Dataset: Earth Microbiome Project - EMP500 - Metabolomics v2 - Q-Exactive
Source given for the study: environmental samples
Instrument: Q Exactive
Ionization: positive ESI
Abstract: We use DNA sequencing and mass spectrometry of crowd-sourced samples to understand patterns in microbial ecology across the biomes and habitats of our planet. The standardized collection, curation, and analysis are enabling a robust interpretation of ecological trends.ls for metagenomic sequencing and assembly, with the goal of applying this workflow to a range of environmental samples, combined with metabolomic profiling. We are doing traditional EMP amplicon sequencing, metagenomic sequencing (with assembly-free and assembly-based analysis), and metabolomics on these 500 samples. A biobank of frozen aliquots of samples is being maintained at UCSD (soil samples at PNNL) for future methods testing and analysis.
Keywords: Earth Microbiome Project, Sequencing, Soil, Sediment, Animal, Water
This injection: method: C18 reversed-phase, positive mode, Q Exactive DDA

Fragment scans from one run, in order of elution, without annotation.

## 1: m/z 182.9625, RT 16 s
105.0033 3.8; 116.9883 9.5; 134.9988 83.7; 144.9832 9.6; 153.0094 53.2; 162.9937 100.0; 172.9781 16.1

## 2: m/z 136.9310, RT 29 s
56.9651 92.6; 67.0542 47.3; 90.9470 55.7; 91.0539 51.6; 94.0397 62.9; 110.0350 100.0; 119.0352 88.6

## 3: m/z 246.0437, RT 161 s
56.9652 3.1; 205.0170 22.8; 223.0275 100.0; 241.0381 57.3

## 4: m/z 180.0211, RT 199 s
56.9652 25.0; 97.9914 13.6; 116.0019 7.9; 120.0810 17.5; 134.0122 12.0; 137.0592 7.4; 138.0628 9.5; 138.0912 17.9; 145.0518 10.0; 162.0104 9.4; 162.0900 10.4; 174.9851 12.2; 180.0210 100.0

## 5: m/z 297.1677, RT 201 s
58.9079 5.3; 73.0638 8.0; 101.0666 6.3; 107.0497 7.3; 189.8479 6.3; 221.1490 6.6; 232.9296 8.3; 250.9383 8.3; 264.8513 7.8; 279.1565 11.1; 279.2127 9.7; 297.1668 100.0

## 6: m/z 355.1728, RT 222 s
96.0808 5.3; 124.0754 16.1; 176.0318 4.6; 232.0966 12.1; 233.8443 5.1; 355.1727 100.0

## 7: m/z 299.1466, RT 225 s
83.0857 4.9; 93.0695 4.3; 101.9784 4.5; 107.0494 6.8; 175.9307 5.1; 197.1323 5.3; 253.1954 10.7; 257.1290 10.6; 271.1446 10.5; 281.2279 8.1; 299.1466 100.0

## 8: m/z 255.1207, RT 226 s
55.0184 24.0; 69.0704 36.0; 79.0543 35.4; 81.0700 41.7; 93.0699 54.4; 95.0854 55.5; 107.0856 50.6; 121.1003 35.6; 135.1168 59.3; 153.1265 50.6; 161.8957 27.5; 199.0762 32.2; 221.1460 29.5; 232.9300 37.1; 255.1192 100.0

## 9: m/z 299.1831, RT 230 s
63.8945 2.6; 79.9350 2.4; 81.0697 2.4; 93.0697 2.4; 107.0855 3.9; 109.1012 2.6; 129.0694 2.6; 131.0846 2.8; 131.9499 2.6; 133.1007 3.5; 145.1013 3.8; 147.1168 3.7; 159.1170 5.5; 161.1323 5.2; 185.1321 3.6; 225.1633 2.9; 237.1473 6.9; 239.7310 2.6; 253.1943 3.4; 281.2263 8.3; 299.1828 100.0

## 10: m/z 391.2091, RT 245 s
57.0704 6.6; 63.9883 6.1; 84.0806 6.8; 92.0352 7.1; 149.0231 13.5; 174.7844 5.7; 207.0995 8.7; 258.8195 7.3; 355.1870 10.5; 373.1988 9.1; 391.2096 100.0

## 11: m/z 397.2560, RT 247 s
67.0755 5.5; 93.8598 5.7; 116.9482 6.3; 119.0854 8.8; 171.1488 6.3; 199.1447 12.0; 287.9138 6.6; 369.4544 8.7; 379.2996 6.9; 397.2577 100.0

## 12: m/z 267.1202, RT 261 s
51.0778 12.0; 66.9640 13.2; 67.0545 23.3; 81.0700 31.8; 93.0698 15.5; 95.0854 33.6; 108.1493 15.4; 121.1006 15.8; 135.1157 23.9; 159.1162 15.5; 267.1213 100.0

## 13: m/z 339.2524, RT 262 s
67.0545 76.6; 76.9182 31.0; 79.0545 38.6; 81.0701 100.0; 84.0067 29.7; 84.0810 40.6; 85.0649 46.0; 93.0699 86.9; 95.0856 65.2; 97.0651 58.5; 97.1014 39.0; 109.1015 41.2; 119.0855 58.9; 121.1011 67.6; 125.0965 35.2; 145.1011 47.7; 147.1165 44.0; 275.1997 79.4; 293.2084 55.3; 321.2420 62.9

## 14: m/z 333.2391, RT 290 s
81.0701 12.9; 95.0855 7.6; 171.0960 6.6; 240.2672 6.2; 333.2368 100.0

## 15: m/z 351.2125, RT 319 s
67.0545 7.9; 69.0699 4.9; 71.0860 10.8; 79.0544 10.1; 81.0700 12.3; 93.0700 9.9; 95.0852 9.2; 105.0696 5.1; 107.0853 14.4; 109.1010 8.2; 119.0852 7.9; 121.1014 7.1; 135.1168 8.3; 145.1008 4.3; 147.1165 9.1; 161.1327 8.9; 175.1483 5.7; 259.2049 6.9; 277.2155 7.4; 304.0554 5.0; 333.2029 7.6; 351.2147 100.0

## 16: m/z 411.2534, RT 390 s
64.9820 2.4; 78.8692 2.4; 81.0699 2.8; 84.0806 3.9; 253.2507 2.5; 279.0956 2.5; 302.0702 3.0; 347.2564 4.9; 365.2724 2.9; 411.2534 100.0

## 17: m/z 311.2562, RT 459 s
57.0704 7.8; 69.0702 10.1; 71.0862 8.2; 73.0291 7.4; 83.0857 11.5; 95.0855 12.0; 109.1012 7.2; 135.1170 7.8; 195.9228 6.7; 238.9156 7.8; 311.2562 100.0

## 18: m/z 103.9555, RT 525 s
58.0656 6.6; 60.0811 6.5; 62.9294 100.0

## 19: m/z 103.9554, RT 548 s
54.0745 3.4; 58.0656 6.8; 60.0811 4.4; 62.9295 100.0

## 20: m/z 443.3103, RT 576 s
65.9067 5.7; 104.9923 100.0; 133.0233 20.9; 368.8640 7.1; 443.3094 60.0

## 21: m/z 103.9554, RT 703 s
62.9294 100.0

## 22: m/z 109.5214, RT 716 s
67.9351 7.1; 68.9429 2.7; 72.9373 3.9; 77.9988 17.3; 86.0064 6.5; 87.0040 100.0; 90.9476 3.3; 96.0092 6.3

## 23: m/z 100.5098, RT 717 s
57.9352 29.4; 58.9431 11.7; 59.0608 9.9; 59.9307 100.0; 72.9374 15.8; 75.9455 14.1; 88.0041 2.6; 89.0019 34.5; 90.9476 8.6; 93.9559 11.0; 98.0072 18.2; 98.9612 2.4

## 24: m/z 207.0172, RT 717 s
115.9640 100.0; 116.9717 6.5; 133.9745 35.7; 156.9905 3.7; 165.9907 7.9; 184.0013 12.1

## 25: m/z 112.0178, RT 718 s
70.9420 86.4; 71.9404 6.1; 79.9966 2.0; 88.0042 10.9; 88.9523 42.6; 89.0019 100.0; 97.0095 5.7; 98.0071 47.7; 106.9628 8.6

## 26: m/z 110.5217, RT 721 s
72.9373 5.5; 77.9989 16.3; 87.0040 100.0; 88.0041 14.2; 90.9476 3.1; 96.0092 6.6; 97.0094 5.8

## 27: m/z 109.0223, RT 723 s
67.9352 36.1; 68.9430 3.2; 72.9373 8.0; 74.9978 2.8; 77.0012 8.3; 77.9988 13.1; 86.0064 70.9; 87.0040 100.0; 90.9477 5.8; 95.0116 7.1; 96.0092 10.3

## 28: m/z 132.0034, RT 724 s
62.9294 13.1; 72.9373 100.0; 73.0286 2.5; 88.0042 36.3; 89.0019 13.6; 90.9032 18.0; 90.9476 53.2; 97.0094 19.8; 98.0071 7.2; 99.0032 18.6; 108.9582 10.9; 113.9636 59.0; 115.9639 6.3; 117.9595 3.3; 121.9660 10.7; 122.0191 35.7

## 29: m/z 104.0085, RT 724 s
60.9869 8.4; 62.9294 43.1; 78.9971 18.0; 97.0076 100.0; 99.0032 7.9

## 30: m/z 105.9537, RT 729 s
60.9869 6.5; 64.9276 100.0; 64.9550 3.0; 78.9971 14.3; 88.0757 2.4; 97.0076 77.2; 99.0032 7.1

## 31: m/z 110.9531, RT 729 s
51.9405 5.8; 56.9652 2.5; 67.9352 6.6; 69.9337 10.9; 69.9430 3.8; 70.9420 11.8; 72.9373 3.5; 77.9989 9.0; 78.9989 3.2; 87.0040 64.4; 88.0041 100.0; 88.9523 5.6; 90.9477 3.7; 96.0092 6.6; 97.0095 54.8; 99.0131 3.7; 106.0146 2.1

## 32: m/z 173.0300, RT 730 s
90.9032 10.8; 99.0032 12.9; 113.9644 2.9; 122.0191 64.0; 131.9298 7.0; 131.9741 10.2; 132.0034 16.3; 149.9403 19.1; 149.9836 5.4; 150.0141 100.0; 167.9501 2.7; 173.0299 2.6

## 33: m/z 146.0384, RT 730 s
55.9350 3.0; 62.9294 8.8; 64.9276 15.3; 76.0169 3.2; 78.0657 2.8; 78.9972 2.8; 97.0074 13.2; 99.8675 2.9; 102.9891 9.2; 105.0120 4.2; 105.9537 6.5; 118.9674 16.6; 121.9661 28.4; 122.0191 100.0; 122.9626 6.9; 122.9696 15.8; 123.0227 79.7; 123.9643 68.1; 124.0148 37.7; 128.0201 2.9

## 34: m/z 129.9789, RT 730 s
70.9420 6.3; 77.9989 11.2; 86.0064 5.9; 87.0041 100.0; 88.9525 10.2; 96.0092 10.3; 97.0075 7.5; 106.9626 2.1; 111.9683 5.2; 113.9636 24.7; 129.9787 2.7

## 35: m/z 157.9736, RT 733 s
55.9344 3.5; 74.9377 5.6; 75.9353 4.2; 78.9971 9.8; 92.9477 3.2; 97.0076 40.8; 106.9918 50.1; 111.9688 6.5; 115.9634 7.3; 116.9612 6.4; 117.9591 5.4; 118.0586 3.8; 125.0025 100.0; 128.9504 4.2; 129.9788 6.0; 133.9741 3.5; 134.9717 6.8; 136.0945 3.9
